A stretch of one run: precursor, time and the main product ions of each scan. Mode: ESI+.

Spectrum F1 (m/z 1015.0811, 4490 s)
top (> 60 %) | 217.122
high (25–60 %) | 189.091
mid (5–25 %) | 97.102,132.169,136.105,209.268,229.224,345.934,381.384,435.378,454.959,657.054,672.331,753.864,885.459,940.504,974.213,998.104

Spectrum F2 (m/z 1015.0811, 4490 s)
top (> 60 %) | 998.353
high (25–60 %) | 999.387
mid (5–25 %) | 217.145,955.491,956.387,960.264,980.407,981.425,984.406,986.332,997.505
low (≤ 5 %) | 686.895,704.067,720.082,932.205,958.333,963.318,970.459

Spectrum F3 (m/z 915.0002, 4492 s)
top (> 60 %) | 897.282,898.281
high (25–60 %) | 817.313,880.288
mid (5–25 %) | 536.814,590.925,592.877,630.864,647.008,831.296,857.215,858.299,859.279,873.324,879.328,896.292
low (≤ 5 %) | 578.905

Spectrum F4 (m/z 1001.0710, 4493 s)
top (> 60 %) | 967.325
high (25–60 %) | 984.320,985.345
mid (5–25 %) | 538.812,539.862,676.924,677.989,890.195,928.371,944.238,946.226,949.286,966.414,968.362,983.476

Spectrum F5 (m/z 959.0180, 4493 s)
top (> 60 %) | 924.277,942.272
high (25–60 %) | 941.354
mid (5–25 %) | 906.334,923.434,940.304
low (≤ 5 %) | 622.894,922.479

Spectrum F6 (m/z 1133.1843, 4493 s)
top (> 60 %) | 1133.180
high (25–60 %) | 1020.935
mid (5–25 %) | 1076.987
low (≤ 5 %) | 106.909,178.800,189.900,193.994,204.798,227.059,264.777,270.056,278.246,278.885,584.275,629.522,714.214,816.897,964.845

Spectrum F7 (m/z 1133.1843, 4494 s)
top (> 60 %) | 1077.298
mid (5–25 %) | 1021.272,1076.355,1115.390
low (≤ 5 %) | 629.801

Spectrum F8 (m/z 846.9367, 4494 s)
top (> 60 %) | 846.938
high (25–60 %) | 590.660
mid (5–25 %) | 534.597,828.926
low (≤ 5 %) | 184.074,282.316,296.331,300.326,338.378,352.393,356.389,520.582,538.592,562.630,576.645,594.653

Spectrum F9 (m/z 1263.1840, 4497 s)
top (> 60 %) | 1246.756,1247.577
high (25–60 %) | 1246.092
mid (5–25 %) | 466.746,619.825,671.731,755.029,823.159,831.030,1149.454,1165.366,1202.679,1204.580,1205.792,1206.710,1218.710,1228.005,1228.649

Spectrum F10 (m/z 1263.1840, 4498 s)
top (> 60 %) | 1245.740,1246.531
high (25–60 %) | 1203.788,1204.637,1219.971
mid (5–25 %) | 381.699,533.891,577.895,791.302,904.236,954.206,1164.544,1187.645,1205.750,1207.614,1217.628,1227.631,1244.621

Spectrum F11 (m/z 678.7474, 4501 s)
top (> 60 %) | 660.969,661.900
high (25–60 %) | 273.007,301.179,634.937
mid (5–25 %) | 440.697,464.732,466.756,478.652,506.817,520.947,548.870,591.010,618.808,620.913,623.000,633.012,659.944

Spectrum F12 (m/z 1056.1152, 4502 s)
top (> 60 %) | 1038.396
high (25–60 %) | 1000.317
mid (5–25 %) | 996.086,998.418,999.375,1020.381,1021.424,1037.406,1039.397

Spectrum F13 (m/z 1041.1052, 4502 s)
top (> 60 %) | 1024.421
mid (5–25 %) | 982.294,986.379,1006.506,1010.427,1023.644,1025.476

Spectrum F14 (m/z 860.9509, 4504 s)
top (> 60 %) | 300.326,356.389,860.954
mid (5–25 %) | 282.316,328.357,338.377
low (≤ 5 %) | 298.310

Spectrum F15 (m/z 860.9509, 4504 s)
top (> 60 %) | 844.163
high (25–60 %) | 843.172
mid (5–25 %) | 815.193,842.144

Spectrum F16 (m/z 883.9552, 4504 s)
top (> 60 %) | 123.117,643.692
high (25–60 %) | 95.086,97.101,106.910,109.101,111.116,121.028,168.811,266.064,294.911,431.516,447.286,559.593,615.690,642.690,681.547,839.888

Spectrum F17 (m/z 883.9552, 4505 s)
top (> 60 %) | 642.976,866.288
high (25–60 %) | 558.884,573.810,643.947,697.445,865.219,867.378
mid (5–25 %) | 587.921,591.050

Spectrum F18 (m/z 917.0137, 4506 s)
top (> 60 %) | 900.335,901.248
high (25–60 %) | 899.385
mid (5–25 %) | 227.274,562.853,564.926,576.862,579.849,604.851,605.900,633.926,648.920,858.134,883.261,886.253
low (≤ 5 %) | 594.922,596.033,882.288

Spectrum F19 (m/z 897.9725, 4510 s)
top (> 60 %) | 880.212
mid (5–25 %) | 574.971,575.844,589.808,603.836,631.862,659.910,673.875,688.012,701.972,730.031,758.018,772.029,814.131,828.064,840.172,842.242,879.254

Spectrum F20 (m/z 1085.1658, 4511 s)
top (> 60 %) | 1067.474
high (25–60 %) | 1068.477
mid (5–25 %) | 437.513,493.659,603.809,785.999,832.833,1025.141,1028.410,1029.358,1038.495,1049.560,1066.600
low (≤ 5 %) | 1050.486,1053.473

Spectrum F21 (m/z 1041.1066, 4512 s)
top (> 60 %) | 97.102,109.101,1023.095
high (25–60 %) | 95.046,101.871,106.910,107.984,110.103,123.117,156.868,183.942,273.156,333.346,455.175,895.171,990.774

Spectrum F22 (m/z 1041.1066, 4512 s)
top (> 60 %) | 1023.370
mid (5–25 %) | 981.313,983.150,985.325,1005.361,1022.438,1024.392
low (≤ 5 %) | 997.553

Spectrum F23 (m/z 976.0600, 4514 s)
top (> 60 %) | 959.351
mid (5–25 %) | 201.232,957.385,958.330
low (≤ 5 %) | 941.312

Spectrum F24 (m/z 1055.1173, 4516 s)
top (> 60 %) | 1037.350
high (25–60 %) | 999.352,1038.339
mid (5–25 %) | 1019.373,1020.451
low (≤ 5 %) | 995.496,998.324,1008.448,1023.475

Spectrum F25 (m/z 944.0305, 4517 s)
top (> 60 %) | 927.311,928.260
mid (5–25 %) | 604.892,620.963,676.928,885.017,886.135,887.190,909.250,910.333,926.267
low (≤ 5 %) | 618.920,899.384,902.286

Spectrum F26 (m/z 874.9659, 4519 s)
top (> 60 %) | 857.252,858.301
mid (5–25 %) | 356.673,562.876,563.900,575.800,577.740,590.930,856.492
low (≤ 5 %) | 552.868,618.893,829.235,840.235

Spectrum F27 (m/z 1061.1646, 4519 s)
top (> 60 %) | 184.074
mid (5–25 %) | 106.911,111.859,163.967,187.232,217.816,218.191,253.966,262.857,282.132,580.080,586.588,591.424,796.919,842.914,952.874

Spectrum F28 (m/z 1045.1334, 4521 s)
top (> 60 %) | 1027.328
high (25–60 %) | 1010.394,1028.310
mid (5–25 %) | 720.032,720.992,777.071,793.153,971.410,985.206,986.063,987.242,992.382,998.671,1001.359,1009.393,1011.543,1036.022
low (≤ 5 %) | 746.247

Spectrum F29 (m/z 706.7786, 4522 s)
top (> 60 %) | 301.087,688.950
high (25–60 %) | 689.969
mid (5–25 %) | 184.125,426.657,464.732,468.685,552.803,576.819,580.624,618.964,646.757,648.844,650.918,687.922
low (≤ 5 %) | 412.675,510.723,538.826

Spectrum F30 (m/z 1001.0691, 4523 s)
top (> 60 %) | 243.174
high (25–60 %) | 108.071,140.142,173.051,184.073,254.893,369.044,482.539,636.695,697.987,893.514,983.076

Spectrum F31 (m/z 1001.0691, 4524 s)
top (> 60 %) | 966.314,983.361,984.318
mid (5–25 %) | 888.330,927.231,941.232,948.342,965.378,971.445,982.313
low (≤ 5 %) | 942.097

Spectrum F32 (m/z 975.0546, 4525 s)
top (> 60 %) | 958.284
mid (5–25 %) | 940.121,957.325
low (≤ 5 %) | 959.099

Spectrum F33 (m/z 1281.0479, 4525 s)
top (> 60 %) | 694.589
mid (5–25 %) | 1160.674,1263.428
low (≤ 5 %) | 94.013,358.885,427.831,505.944,608.092,666.567,702.810,1269.156,1269.566

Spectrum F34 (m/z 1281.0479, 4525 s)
top (> 60 %) | 694.784
high (25–60 %) | 1263.631
mid (5–25 %) | 695.717,722.824,1221.620,1262.742
low (≤ 5 %) | 1192.506,1222.702,1224.563,1225.503

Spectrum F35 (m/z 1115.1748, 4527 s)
top (> 60 %) | 1060.308,1098.563
high (25–60 %) | 860.265
mid (5–25 %) | 527.516,751.347,859.260,1006.240,1032.487,1056.467,1057.334,1058.425,1061.302,1068.562,1072.344,1079.584,1080.534,1097.829,1099.487

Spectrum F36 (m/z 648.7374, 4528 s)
top (> 60 %) | 648.737
mid (5–25 %) | 647.727
low (≤ 5 %) | 648.406,648.458,648.506,648.552,648.909,648.954,649.005,649.054

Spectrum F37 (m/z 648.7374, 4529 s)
top (> 60 %) | 649.004
high (25–60 %) | 648.185

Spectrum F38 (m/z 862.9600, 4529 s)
top (> 60 %) | 862.961
high (25–60 %) | 300.326
mid (5–25 %) | 296.332,301.330,356.389,357.393,843.946
low (≤ 5 %) | 282.316,283.319,297.335,302.333,328.358,329.362,338.379,352.394,353.398,358.396,844.950

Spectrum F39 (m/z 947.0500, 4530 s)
top (> 60 %) | 97.101,848.902,849.896
high (25–60 %) | 95.086,113.080,171.112,247.886,301.343,356.386,599.111,662.464,799.431

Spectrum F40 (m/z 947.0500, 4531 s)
top (> 60 %) | 930.250
high (25–60 %) | 929.308
mid (5–25 %) | 928.300
low (≤ 5 %) | 884.177,887.057

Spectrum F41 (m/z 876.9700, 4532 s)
top (> 60 %) | 577.735,858.314,859.196,860.133
high (25–60 %) | 603.685
mid (5–25 %) | 576.915,591.818

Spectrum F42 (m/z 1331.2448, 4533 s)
top (> 60 %) | 665.998,1314.684
high (25–60 %) | 664.943,666.981,1312.744,1313.854
mid (5–25 %) | 529.472,667.891,692.882,695.034,723.033,954.228,1104.695,1152.553,1231.857,1271.636,1273.650,1301.672

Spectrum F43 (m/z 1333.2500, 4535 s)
top (> 60 %) | 1316.549
high (25–60 %) | 1314.820,1315.734
mid (5–25 %) | 667.003,694.818,720.928,722.923,750.889,1024.256,1235.738,1259.089,1271.937,1273.148,1273.885,1274.757,1275.743,1277.711,1297.212

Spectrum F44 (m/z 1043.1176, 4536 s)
top (> 60 %) | 1009.391
high (25–60 %) | 1026.369,1027.357
mid (5–25 %) | 538.876,539.765,970.412,988.316,991.380,1008.449,1025.430
low (≤ 5 %) | 932.245

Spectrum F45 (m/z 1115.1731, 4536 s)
top (> 60 %) | 1097.428
high (25–60 %) | 859.177
mid (5–25 %) | 579.246,775.940,862.848,895.122,931.337,976.925,989.327,1057.424,1069.711,1071.201,1078.826,1079.558,1085.336,1098.484
low (≤ 5 %) | 873.291,1055.240

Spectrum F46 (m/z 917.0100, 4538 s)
top (> 60 %) | 900.283
high (25–60 %) | 899.304
mid (5–25 %) | 576.891,594.914,632.989,650.994,882.271,898.280
low (≤ 5 %) | 857.426,881.375

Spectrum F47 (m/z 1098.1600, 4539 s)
top (> 60 %) | 1042.021,1080.133
high (25–60 %) | 104.962,140.143,191.182,275.311,294.949,396.895,399.316,468.689,492.744,587.773,591.513,672.673,922.104,981.538,1032.734

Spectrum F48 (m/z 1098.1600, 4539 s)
top (> 60 %) | 1080.455
high (25–60 %) | 1042.348,1081.416
mid (5–25 %) | 1010.143,1022.354,1024.427,1038.188,1039.378,1040.383,1041.421,1043.478,1052.647,1062.688,1063.568,1066.527,1070.637,1079.621
low (≤ 5 %) | 1064.670

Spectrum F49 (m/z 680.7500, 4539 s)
top (> 60 %) | 357.392,680.757
high (25–60 %) | 356.389,358.395
mid (5–25 %) | 338.379,352.394,353.397,366.409,367.414,661.739,662.745
low (≤ 5 %) | 324.333,339.383

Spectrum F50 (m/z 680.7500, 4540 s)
top (> 60 %) | 662.056,662.886
high (25–60 %) | 663.721
mid (5–25 %) | 437.727,483.720,512.728,525.949,526.797,553.891,620.774,622.799,624.717,636.885,644.669,645.649

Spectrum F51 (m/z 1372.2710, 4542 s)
top (> 60 %) | 1354.061,1354.879
high (25–60 %) | 1314.831
mid (5–25 %) | 765.969,767.980,770.086,812.038,1153.582,1162.315,1231.057,1306.729,1311.263,1312.666,1328.475,1329.789,1336.660,1353.242,1356.007

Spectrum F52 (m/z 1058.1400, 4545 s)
top (> 60 %) | 1039.952,1040.591,1041.443
high (25–60 %) | 1023.458
mid (5–25 %) | 759.209,805.924,970.372,982.016,984.665,997.909,998.509,1002.414,1005.630,1014.630,1022.497,1027.889,1042.354,1048.632

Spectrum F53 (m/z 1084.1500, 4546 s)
top (> 60 %) | 184.074,243.173,1066.162
high (25–60 %) | 95.086,133.164,284.297,431.507,503.693,832.459,958.600,989.278
mid (5–25 %) | 106.906,112.152,265.814,509.019,556.081

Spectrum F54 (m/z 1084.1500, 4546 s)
top (> 60 %) | 1066.432
mid (5–25 %) | 1024.322,1028.297,1048.436,1049.451,1065.564,1067.438
low (≤ 5 %) | 831.804,996.305,1026.410,1042.398

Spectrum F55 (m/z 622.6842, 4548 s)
top (> 60 %) | 604.900
mid (5–25 %) | 605.661

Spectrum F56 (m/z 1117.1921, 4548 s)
top (> 60 %) | 1061.971
high (25–60 %) | 100.015,129.126,146.811,169.934,201.197,207.193,207.260,374.689,420.653,440.335,491.045,614.542,671.145,742.998,826.875,1029.987,1073.990

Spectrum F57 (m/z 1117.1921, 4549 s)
top (> 60 %) | 1062.279
high (25–60 %) | 1100.432
mid (5–25 %) | 502.762,614.811,838.217,866.045,992.367,1006.362,1044.591,1060.427,1063.408,1076.731,1101.132
low (≤ 5 %) | 1032.533,1034.608,1061.066,1074.560,1090.482

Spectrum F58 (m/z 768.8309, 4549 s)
top (> 60 %) | 768.832
low (≤ 5 %) | 558.597

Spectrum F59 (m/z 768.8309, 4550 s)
top (> 60 %) | 637.975
high (25–60 %) | 636.975

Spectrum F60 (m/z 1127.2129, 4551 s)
top (> 60 %) | 1109.432
mid (5–25 %) | 1067.370,1071.435,1080.552,1091.316,1099.663,1110.448
low (≤ 5 %) | 828.055,1070.490,1096.739

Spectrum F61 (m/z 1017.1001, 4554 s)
top (> 60 %) | 1000.321
mid (5–25 %) | 999.493

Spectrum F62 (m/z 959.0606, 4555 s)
top (> 60 %) | 941.408,942.377
mid (5–25 %) | 899.490,901.274,924.344,940.425
low (≤ 5 %) | 651.104

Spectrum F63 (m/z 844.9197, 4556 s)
top (> 60 %) | 608.986,827.201
high (25–60 %) | 659.832

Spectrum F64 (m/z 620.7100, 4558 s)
top (> 60 %) | 602.776

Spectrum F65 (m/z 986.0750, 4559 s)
top (> 60 %) | 969.364,970.298
mid (5–25 %) | 927.523,943.668,952.271,968.323
low (≤ 5 %) | 646.386,929.374,957.562

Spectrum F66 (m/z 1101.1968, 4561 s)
top (> 60 %) | 689.859,1083.451,1084.411
high (25–60 %) | 802.083,828.188,1066.533,1082.782
mid (5–25 %) | 606.954,661.829,716.067,718.032,800.095,1038.525,1042.341,1046.370,1048.461,1065.376,1092.541

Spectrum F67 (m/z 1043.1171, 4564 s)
top (> 60 %) | 123.117,125.133,243.175
high (25–60 %) | 94.051,97.101,99.082,122.137,132.141,165.191,384.399,394.765,533.541,684.844,856.755,1025.116

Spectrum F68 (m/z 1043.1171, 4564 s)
top (> 60 %) | 1008.363,1026.396
high (25–60 %) | 1025.443
mid (5–25 %) | 622.976,969.400,990.406,1007.449,1024.656
low (≤ 5 %) | 985.350,1013.542

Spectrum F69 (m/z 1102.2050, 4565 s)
top (> 60 %) | 1085.414
high (25–60 %) | 1047.449,1048.318
mid (5–25 %) | 542.680,556.651,607.856,688.769,810.035,847.094,999.269,1015.489,1044.495,1045.382,1054.305,1059.524,1061.656,1073.408,1086.370

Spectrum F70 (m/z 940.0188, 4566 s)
top (> 60 %) | 922.247
mid (5–25 %) | 589.770,603.878,631.976,645.943,671.028,673.961,730.050,758.028,800.146,814.240,828.165,842.268,856.212,870.234,882.305,884.238,923.338

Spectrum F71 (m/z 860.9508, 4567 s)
top (> 60 %) | 860.952
mid (5–25 %) | 296.331,300.326,356.389
low (≤ 5 %) | 282.316,328.358,338.378,352.394,842.942

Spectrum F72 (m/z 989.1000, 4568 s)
top (> 60 %) | 356.388
high (25–60 %) | 97.102,106.908,106.915,196.764,203.138,227.210,228.904,300.328,441.807,484.690,572.398,587.841,711.052,726.294,970.038,985.918

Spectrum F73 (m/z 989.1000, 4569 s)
top (> 60 %) | 971.512,972.341
high (25–60 %) | 970.504
mid (5–25 %) | 929.307,954.135
low (≤ 5 %) | 633.969,891.367,931.095,953.032

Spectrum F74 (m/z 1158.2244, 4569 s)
top (> 60 %) | 172.912,173.130,363.033,715.456,784.194,784.261,801.108,802.953,839.624,905.999,1118.366

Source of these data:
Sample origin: Homo sapiens
Acquired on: LTQ Orbitrap Velos
This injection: time: 48 h; method: lipidomics LC-MS/MS positive mode, HSS T3 column, LTQ Orbitrap Velos; material: primary human airway epithelial cells; treatment: icMERS-CoV infection
Study: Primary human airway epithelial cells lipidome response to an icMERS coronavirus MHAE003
